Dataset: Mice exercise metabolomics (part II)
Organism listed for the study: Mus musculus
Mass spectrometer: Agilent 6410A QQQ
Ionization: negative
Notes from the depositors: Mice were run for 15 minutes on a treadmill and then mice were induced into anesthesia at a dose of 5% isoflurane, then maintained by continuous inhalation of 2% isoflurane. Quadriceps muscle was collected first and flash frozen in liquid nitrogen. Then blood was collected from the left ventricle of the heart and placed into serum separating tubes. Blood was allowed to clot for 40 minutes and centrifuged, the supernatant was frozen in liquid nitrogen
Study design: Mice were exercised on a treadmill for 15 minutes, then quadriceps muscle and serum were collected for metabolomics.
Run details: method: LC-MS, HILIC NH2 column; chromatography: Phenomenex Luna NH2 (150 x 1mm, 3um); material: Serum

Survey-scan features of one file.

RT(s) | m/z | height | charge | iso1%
1651 | 250.986 | 1.2e3 | - | -
1651 | 195.041 | 1.1e3 | - | -
1651 | 447.277 | 8.1e2 | - | -
1651 | 442.870 | 7.5e2 | - | -
1652 | 193.059 | 1.9e3 | - | -
1652 | 214.918 | 1.5e3 | - | -
1652 | 121.036 | 8.9e2 | - | -
1653 | 275.116 | 8.3e2 | - | -
1653 | 259.822 | 8.2e2 | - | -
1654 | 274.056 | 1.5e3 | - | -
1654 | 212.936 | 1.2e3 | - | -
1654 | 230.993 | 9.3e2 | - | -
1654 | 461.277 | 9.2e2 | - | -
1654 | 221.847 | 8.7e2 | - | -
1655 | 958.969 | 1.0e3 | - | -
1656 | 377.089 | 1.2e3 | - | -
1656 | 311.911 | 1.2e3 | - | -
1656 | 289.916 | 1.1e3 | - | -
1656 | 274.887 | 8.8e2 | - | -
1657 | 250.044 | 7.8e2 | - | -
1657 | 271.090 | 7.4e2 | - | -
1657 | 338.903 | 7.4e2 | - | -
1658 | 174.961 | 2.0e3 | - | -
1658 | 345.095 | 1.0e3 | - | -
1658 | 276.936 | 8.3e2 | - | -
1658 | 663.364 | 7.1e2 | - | -
1659 | 287.917 | 2.2e3 | - | -
1659 | 197.812 | 1.4e3 | - | -
1659 | 160.848 | 1.0e3 | - | -
1659 | 316.071 | 9.9e2 | - | -
1659 | 488.289 | 9.0e2 | - | -
1662 | 310.908 | 1.8e3 | - | -
1663 | 265.154 | 2.2e3 | - | -
1663 | 314.913 | 1.5e3 | - | -
1663 | 257.930 | 1.2e3 | - | -
1663 | 192.074 | 1.1e3 | - | -
1664 | 396.872 | 1.1e3 | - | -
1664 | 230.991 | 8.9e2 | - | -
1664 | 313.914 | 8.4e2 | - | -
1664 | 447.273 | 7.9e2 | - | -
1664 | 326.032 | 7.7e2 | - | -
1666 | 197.815 | 1.4e3 | - | -
1666 | 299.826 | 1.2e3 | - | -
1666 | 332.920 | 1.1e3 | - | -
1666 | 880.022 | 7.9e2 | - | -
1666 | 186.980 | 7.3e2 | - | -
1667 | 268.909 | 1.3e3 | - | -
1667 | 263.062 | 1.2e3 | - | -
1668 | 297.828 | 1.4e3 | - | -
1668 | 174.067 | 1.2e3 | - | -
1668 | 327.027 | 9.8e2 | - | -
1668 | 234.010 | 7.6e2 | - | -
1668 | 293.897 | 7.5e2 | - | -
1669 | 259.927 | 8.7e2 | - | -
1669 | 461.287 | 8.3e2 | - | -
1670 | 341.037 | 8.7e2 | - | -
1670 | 329.935 | 7.5e2 | - | -
1671 | 212.938 | 1.1e3 | - | -
1671 | 271.097 | 7.8e2 | - | -
1672 | 227.207 | 1.5e3 | - | -
1672 | 143.115 | 1.3e3 | - | -
1672 | 162.845 | 8.8e2 | - | -
1672 | 377.094 | 7.6e2 | - | -
1673 | 292.896 | 2.1e3 | - | -
1673 | 171.144 | 1.8e3 | - | -
1673 | 290.911 | 8.6e2 | - | -
1673 | 275.115 | 7.9e2 | - | -
1674 | 325.025 | 2.1e3 | - | -
1674 | 366.891 | 1.2e3 | - | -
1677 | 209.070 | 1.4e3 | - | -
1677 | 253.018 | 8.2e2 | - | -
1677 | 318.154 | 7.8e2 | - | -
1677 | 488.281 | 7.6e2 | - | -
1678 | 287.917 | 2.0e3 | - | -
1678 | 195.039 | 1.2e3 | - | -
1678 | 494.975 | 8.2e2 | - | -
1678 | 329.930 | 7.2e2 | - | -
1679 | 330.979 | 1.1e3 | - | -
1679 | 221.846 | 1.0e3 | - | -
1679 | 337.907 | 9.0e2 | - | -
1679 | 212.935 | 8.9e2 | - | -
1679 | 284.276 | 7.2e2 | - | -
1680 | 272.894 | 1.7e3 | - | -
1681 | 257.825 | 1.6e3 | - | -
1681 | 227.207 | 1.6e3 | - | -
1681 | 417.079 | 1.5e3 | - | -
1681 | 174.065 | 9.6e2 | - | -
1681 | 271.091 | 7.2e2 | - | -
1682 | 199.176 | 1.3e3 | - | -
1682 | 211.070 | 7.2e2 | - | -
1684 | 173.963 | 1.9e3 | - | -
1684 | 257.930 | 1.2e3 | - | -
1684 | 199.807 | 9.9e2 | - | -
1685 | 143.113 | 1.6e3 | - | -
1685 | 263.059 | 1.5e3 | - | -
1685 | 214.918 | 1.2e3 | - | -
1685 | 289.917 | 1.1e3 | - | -
1685 | 253.021 | 9.8e2 | - | -
1686 | 162.842 | 9.2e2 | - | -
1686 | 290.909 | 8.1e2 | - | -
1687 | 529.290 | 8.2e2 | - | -
1688 | 211.937 | 1.4e3 | - | -
1688 | 289.913 | 1.1e3 | - | -
1688 | 489.281 | 1.0e3 | - | -
1689 | 310.906 | 1.6e3 | - | -
1689 | 256.242 | 1.2e3 | - | -
1689 | 192.074 | 9.2e2 | - | -
1689 | 268.906 | 9.0e2 | - | -
1689 | 198.960 | 8.1e2 | - | -
1689 | 181.000 | 7.9e2 | - | -
1690 | 115.082 | 1.5e3 | - | -
1690 | 259.926 | 8.7e2 | - | -
1690 | 270.943 | 8.1e2 | - | -
1690 | 705.997 | 8.1e2 | - | -
1690 | 212.938 | 8.1e2 | - | -
1691 | 313.914 | 9.2e2 | - | -
1691 | 260.925 | 8.7e2 | - | -
1693 | 157.128 | 2.2e3 | - | -
1693 | 263.062 | 1.5e3 | - | -
1693 | 219.852 | 1.2e3 | - | -
1693 | 341.037 | 7.6e2 | - | -
1694 | 214.918 | 1.6e3 | - | -
1694 | 290.911 | 7.6e2 | - | -
1694 | 234.007 | 7.4e2 | - | -
1695 | 366.892 | 1.2e3 | - | -
1695 | 327.025 | 1.0e3 | - | -
1695 | 470.262 | 9.4e2 | - | -
1695 | 377.090 | 9.4e2 | - | -
1695 | 170.838 | 7.5e2 | - | -
1696 | 330.979 | 9.7e2 | - | -
1698 | 177.046 | 1.3e3 | - | -
1698 | 334.151 | 9.2e2 | - | -
1701 | 396.868 | 9.6e2 | - | -
1701 | 129.096 | 7.7e2 | - | -
1702 | 337.906 | 7.7e2 | - | -
1703 | 255.828 | 1.6e3 | - | -
1703 | 332.922 | 1.2e3 | - | -
1703 | 180.997 | 9.2e2 | - | -
1703 | 270.942 | 7.9e2 | - | -
1703 | 357.000 | 7.2e2 | - | -
1704 | 196.909 | 1.5e3 | - | -
1705 | 230.992 | 1.2e3 | - | -
1705 | 121.033 | 7.2e2 | - | -
1705 | 316.067 | 7.1e2 | - | -
1706 | 352.862 | 7.9e2 | - | -
1706 | 430.977 | 7.6e2 | - | -
1707 | 265.153 | 2.2e3 | - | -
1707 | 197.813 | 1.9e3 | - | -
1707 | 330.977 | 1.2e3 | - | -
1707 | 289.913 | 9.8e2 | - | -
1707 | 503.281 | 9.4e2 | - | -
1708 | 280.986 | 9.8e2 | - | -
1708 | 156.948 | 8.2e2 | - | -
1708 | 331.107 | 7.8e2 | - | -
1709 | 271.162 | 1.1e3 | - | -
1709 | 253.022 | 9.5e2 | - | -
1709 | 116.934 | 9.0e2 | - | -
1709 | 276.937 | 8.3e2 | - | -
1709 | 290.915 | 7.6e2 | - | -
1710 | 136.896 | 9.8e2 | - | -
1710 | 234.007 | 7.9e2 | - | -
1710 | 489.283 | 7.7e2 | - | -
1712 | 255.828 | 1.3e3 | - | -
1712 | 503.276 | 8.9e2 | 1 | 36
1712 | 259.928 | 7.8e2 | - | -
1714 | 325.022 | 1.9e3 | - | -
1714 | 274.886 | 9.2e2 | - | -
1714 | 337.903 | 8.2e2 | - | -
1714 | 494.971 | 7.8e2 | - | -
1714 | 162.845 | 7.5e2 | - | -
1715 | 174.962 | 1.6e3 | - | -
1716 | 487.287 | 1.1e3 | - | -
1716 | 212.934 | 9.8e2 | - | -
1717 | 310.910 | 1.1e3 | - | -
1718 | 186.980 | 7.9e2 | - | -
1719 | 487.292 | 1.2e3 | - | -
1719 | 162.843 | 8.0e2 | - | -
1721 | 197.815 | 1.5e3 | - | -
1721 | 275.112 | 1.0e3 | - | -
1721 | 352.864 | 9.0e2 | - | -
1721 | 293.183 | 7.7e2 | - | -
1723 | 503.278 | 7.5e2 | - | -
1724 | 195.038 | 9.7e2 | - | -
1724 | 291.106 | 7.3e2 | - | -
1725 | 171.144 | 2.0e3 | - | -
1725 | 209.073 | 1.6e3 | - | -
1725 | 211.069 | 8.9e2 | - | -
1725 | 212.934 | 8.8e2 | - | -
1725 | 136.895 | 8.2e2 | - | -
1725 | 262.072 | 7.4e2 | - | -
1726 | 199.176 | 1.4e3 | - | -
1727 | 121.036 | 9.1e2 | - | -
1728 | 177.046 | 1.4e3 | - | -
1728 | 326.031 | 9.3e2 | - | -
1728 | 155.950 | 7.4e2 | - | -
1729 | 325.025 | 2.0e3 | - | -
1729 | 256.242 | 1.3e3 | - | -
1729 | 313.917 | 7.5e2 | - | -
1730 | 195.817 | 1.5e3 | - | -
1730 | 214.921 | 1.3e3 | - | -
1730 | 257.822 | 1.3e3 | - | -
1730 | 257.927 | 1.1e3 | - | -
1730 | 250.046 | 8.6e2 | - | -
1731 | 430.979 | 7.8e2 | - | -
1732 | 310.909 | 1.3e3 | - | -
1732 | 330.981 | 1.2e3 | - | -
1732 | 219.850 | 9.4e2 | - | -
1732 | 332.923 | 8.4e2 | - | -
1733 | 199.174 | 1.2e3 | - | -
1733 | 195.039 | 1.1e3 | - | -
1733 | 280.987 | 9.5e2 | - | -
1733 | 444.984 | 7.1e2 | - | -
1735 | 272.889 | 1.9e3 | - | -
1735 | 289.912 | 8.1e2 | - | -
1736 | 417.076 | 1.5e3 | - | -
1737 | 332.918 | 1.1e3 | - | -
1737 | 180.994 | 9.2e2 | - | -
1738 | 199.177 | 1.6e3 | - | -
1738 | 310.907 | 1.2e3 | - | -
1738 | 192.075 | 8.0e2 | - | -
1738 | 211.937 | 7.7e2 | - | -
1738 | 162.843 | 7.7e2 | - | -
1739 | 134.899 | 2.1e3 | - | -
1739 | 341.034 | 7.8e2 | - | -
1740 | 143.113 | 1.5e3 | - | -
1740 | 259.930 | 8.9e2 | - | -
1741 | 345.094 | 1.1e3 | - | -
1742 | 209.940 | 1.8e3 | - | -
1743 | 177.044 | 1.3e3 | - | -
1743 | 121.034 | 1.2e3 | - | -
1743 | 271.088 | 9.7e2 | - | -
1744 | 227.206 | 1.7e3 | - | -
1744 | 248.050 | 1.6e3 | - | -
1744 | 256.241 | 1.5e3 | - | -
1744 | 173.962 | 1.4e3 | - | -
1744 | 314.911 | 1.3e3 | - | -
1745 | 171.142 | 1.9e3 | - | -
1745 | 339.039 | 1.4e3 | - | -
1745 | 196.910 | 1.1e3 | - | -
1745 | 129.094 | 8.1e2 | - | -
1746 | 272.885 | 1.5e3 | - | -
1746 | 293.181 | 1.2e3 | - | -
1746 | 230.990 | 1.0e3 | - | -
1746 | 174.064 | 8.8e2 | - | -
1747 | 234.005 | 8.7e2 | - | -
1747 | 380.981 | 8.0e2 | - | -
1747 | 644.958 | 8.0e2 | - | -
1748 | 250.986 | 1.0e3 | - | -
1749 | 997.014 | 1.5e3 | - | -
1749 | 329.097 | 9.6e2 | - | -
1749 | 334.150 | 8.0e2 | - | -
1749 | 331.110 | 8.0e2 | - | -
1749 | 199.810 | 7.5e2 | - | -
1749 | 162.843 | 7.4e2 | - | -
1750 | 248.050 | 1.6e3 | - | -
1750 | 330.983 | 1.0e3 | - | -
1750 | 271.093 | 8.8e2 | - | -
1751 | 274.056 | 1.4e3 | - | -
1751 | 290.911 | 1.1e3 | - | -
1751 | 195.039 | 9.2e2 | - | -
1751 | 316.067 | 7.8e2 | - | -
1752 | 268.907 | 7.5e2 | - | -
1753 | 330.924 | 1.9e3 | - | -
1753 | 694.959 | 9.5e2 | - | -
1753 | 337.904 | 7.4e2 | - | -
1754 | 196.908 | 1.2e3 | - | -
1754 | 257.929 | 1.1e3 | - | -
1754 | 313.911 | 7.6e2 | - | -
1755 | 271.088 | 9.4e2 | - | -
1756 | 211.071 | 8.0e2 | - | -
1756 | 270.943 | 8.0e2 | - | -
1756 | 341.038 | 7.2e2 | - | -
1757 | 330.086 | 7.8e2 | - | -
1757 | 136.896 | 7.6e2 | - | -
1757 | 344.987 | 7.2e2 | - | -
1757 | 234.009 | 7.2e2 | - | -
1758 | 339.039 | 1.5e3 | - | -
1758 | 327.023 | 9.8e2 | - | -
1758 | 275.112 | 9.5e2 | - | -
1758 | 335.907 | 8.4e2 | - | -
1758 | 241.224 | 8.3e2 | - | -
1758 | 394.979 | 7.9e2 | - | -
1758 | 116.934 | 7.4e2 | - | -
1759 | 209.071 | 1.3e3 | - | -
1759 | 214.919 | 1.1e3 | - | -
1759 | 257.826 | 1.1e3 | - | -
1759 | 331.105 | 7.8e2 | - | -
1759 | 366.892 | 7.7e2 | - | -
1760 | 364.897 | 1.2e3 | - | -
1760 | 211.940 | 8.9e2 | - | -
1761 | 209.938 | 2.1e3 | - | -
1761 | 259.928 | 9.7e2 | - | -
1761 | 311.917 | 8.5e2 | - | -
1761 | 195.040 | 8.1e2 | - | -
1762 | 134.900 | 2.0e3 | - | -
1762 | 417.076 | 1.6e3 | - | -
1762 | 329.098 | 1.1e3 | - | -
1762 | 332.922 | 9.5e2 | - | -
1763 | 325.025 | 2.2e3 | - | -
1763 | 115.080 | 1.3e3 | - | -
1763 | 377.089 | 9.3e2 | - | -
1763 | 388.140 | 7.5e2 | - | -
1764 | 177.046 | 1.3e3 | - | -
1764 | 330.978 | 1.2e3 | - | -
1764 | 241.219 | 7.6e2 | - | -
1765 | 380.975 | 9.2e2 | - | -
1765 | 275.106 | 8.7e2 | - | -
1765 | 250.982 | 7.1e2 | - | -
1766 | 271.159 | 9.9e2 | - | -
1766 | 332.917 | 9.3e2 | - | -
1766 | 219.846 | 8.0e2 | - | -
1766 | 396.869 | 7.9e2 | - | -
1767 | 134.896 | 2.2e3 | - | -
1767 | 248.047 | 1.8e3 | - | -
1768 | 171.143 | 2.0e3 | - | -
1768 | 174.958 | 1.4e3 | - | -
1768 | 444.981 | 8.5e2 | - | -
1769 | 330.920 | 1.9e3 | - | -
1769 | 270.935 | 9.2e2 | - | -
1770 | 211.068 | 7.9e2 | - | -
1770 | 192.073 | 7.6e2 | - | -
1771 | 197.812 | 1.7e3 | - | -
1771 | 211.936 | 9.9e2 | - | -
1771 | 494.974 | 9.0e2 | - | -
1771 | 251.040 | 7.7e2 | - | -
1773 | 262.069 | 8.0e2 | - | -
1774 | 209.942 | 1.7e3 | - | -
1774 | 199.174 | 1.5e3 | - | -
1774 | 341.036 | 7.8e2 | - | -
1775 | 121.036 | 7.9e2 | - | -
1775 | 219.850 | 7.7e2 | - | -
1775 | 274.886 | 7.4e2 | - | -
1776 | 274.882 | 7.2e2 | - | -
1777 | 214.920 | 1.2e3 | - | -
1778 | 250.047 | 8.0e2 | - | -
1778 | 430.975 | 7.7e2 | - | -
1779 | 265.153 | 2.2e3 | - | -
1779 | 257.825 | 1.0e3 | - | -
1780 | 227.208 | 1.8e3 | - | -
1780 | 259.928 | 9.1e2 | - | -
1780 | 186.978 | 8.2e2 | - | -
1780 | 195.910 | 7.9e2 | - | -
1780 | 268.906 | 7.2e2 | - | -
1781 | 314.910 | 1.0e3 | - | -
1781 | 180.995 | 7.6e2 | - | -
1783 | 287.916 | 1.6e3 | - | -
1783 | 487.284 | 8.9e2 | - | -
1783 | 198.959 | 7.7e2 | - | -
1784 | 199.809 | 1.0e3 | - | -
1784 | 345.092 | 8.9e2 | - | -
1784 | 192.074 | 8.7e2 | - | -
1784 | 241.221 | 8.6e2 | - | -
1784 | 225.085 | 7.9e2 | - | -
1785 | 209.938 | 2.1e3 | - | -
1785 | 208.077 | 2.0e3 | - | -
1785 | 444.981 | 9.2e2 | - | -
1786 | 171.144 | 2.0e3 | - | -
1786 | 174.063 | 8.6e2 | - | -
1786 | 162.841 | 7.7e2 | - | -
1787 | 248.050 | 2.2e3 | - | -
1787 | 134.900 | 2.1e3 | - | -
1787 | 263.061 | 1.9e3 | - | -
1787 | 235.188 | 1.4e3 | - | -
1787 | 330.087 | 9.1e2 | - | -
1787 | 136.895 | 8.6e2 | - | -
1788 | 248.046 | 1.7e3 | - | -
1788 | 806.990 | 8.3e2 | - | -
1789 | 197.813 | 1.6e3 | - | -
1789 | 177.042 | 1.2e3 | - | -
1789 | 214.918 | 1.0e3 | - | -
1789 | 284.272 | 8.6e2 | - | -
1789 | 195.034 | 8.0e2 | - | -
1790 | 314.914 | 9.0e2 | - | -
1790 | 494.976 | 8.9e2 | - | -
1791 | 230.990 | 9.7e2 | - | -
1792 | 262.066 | 9.4e2 | - | -
1792 | 380.981 | 7.9e2 | - | -
1792 | 288.071 | 7.3e2 | - | -
1793 | 233.930 | 2.2e3 | - | -
1793 | 271.091 | 1.1e3 | - | -
1793 | 241.224 | 8.6e2 | - | -
1793 | 211.940 | 7.4e2 | - | -
1793 | 276.059 | 7.2e2 | - | -
1794 | 136.940 | 1.9e3 | - | -
1794 | 255.825 | 9.1e2 | - | -
1795 | 329.100 | 1.0e3 | - | -
1795 | 270.944 | 8.8e2 | - | -
1795 | 253.024 | 8.5e2 | - | -
1797 | 180.997 | 1.1e3 | - | -
1797 | 290.912 | 7.4e2 | - | -
1797 | 501.273 | 7.4e2 | - | -
1798 | 330.924 | 2.1e3 | - | -
1798 | 314.907 | 1.1e3 | - | -
1798 | 334.151 | 7.4e2 | - | -
1799 | 274.057 | 1.5e3 | - | -
1799 | 195.816 | 1.4e3 | - | -
1799 | 174.960 | 1.4e3 | - | -
1799 | 280.988 | 9.2e2 | - | -
1799 | 444.975 | 8.0e2 | - | -
1799 | 366.890 | 7.3e2 | - | -
